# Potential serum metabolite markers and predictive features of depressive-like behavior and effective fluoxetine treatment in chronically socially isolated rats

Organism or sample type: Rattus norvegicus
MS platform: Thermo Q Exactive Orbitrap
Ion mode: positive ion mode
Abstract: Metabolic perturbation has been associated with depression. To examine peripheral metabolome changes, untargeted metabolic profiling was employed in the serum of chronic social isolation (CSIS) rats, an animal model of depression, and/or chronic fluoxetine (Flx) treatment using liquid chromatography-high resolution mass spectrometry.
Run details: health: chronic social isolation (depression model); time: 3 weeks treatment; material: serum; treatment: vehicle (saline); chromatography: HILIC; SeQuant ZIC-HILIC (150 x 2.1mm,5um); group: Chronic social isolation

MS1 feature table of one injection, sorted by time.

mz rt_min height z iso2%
134.0710 13.87 1.8e4 - -
245.1855 13.93 7.2e5 - -
82.0480 13.93 2.8e5 - -
67.0417 13.93 2.5e5 - -
60.0445 13.93 2.4e5 - -
83.0560 13.93 1.4e5 - -
83.0520 13.93 1.2e5 - -
98.9834 13.93 7.9e4 - -
239.0963 13.93 5.1e4 - -
80.0367 13.93 3.7e4 - -
170.0808 13.93 3.3e4 - -
71.0705 13.93 3.2e4 - -
101.0725 13.93 2.9e4 - -
210.1119 13.93 2.8e4 - -
183.9833 13.93 2.0e4 - -
794.2951 13.98 1.6e6 1 -
296.0650 13.98 1.4e6 1 5
124.9993 13.98 8.5e5 - -
221.0180 13.98 8.2e5 1 -
221.1102 13.98 7.8e5 - -
84.0572 13.98 7.7e5 1 -
259.1070 13.98 7.0e5 - -
64.5263 13.98 6.5e5 - -
605.1807 13.98 4.9e5 1 -
665.7443 13.98 4.7e5 2 -
537.6952 13.98 4.0e5 - -
348.0783 13.98 3.9e5 - -
553.1673 13.98 3.5e5 1 -
408.6423 13.98 3.1e5 - -
166.0260 13.98 2.8e5 - -
140.0105 13.98 2.7e5 - -
98.9840 13.98 2.5e5 - -
571.1867 13.98 2.0e5 - -
284.1057 13.98 1.4e5 - -
358.0339 13.98 1.4e5 - -
317.1576 13.98 1.3e5 - -
443.5872 13.98 1.1e5 - -
71.0723 13.98 1.1e5 - -
213.1594 13.98 1.1e5 - -
141.1019 13.98 9.1e4 - -
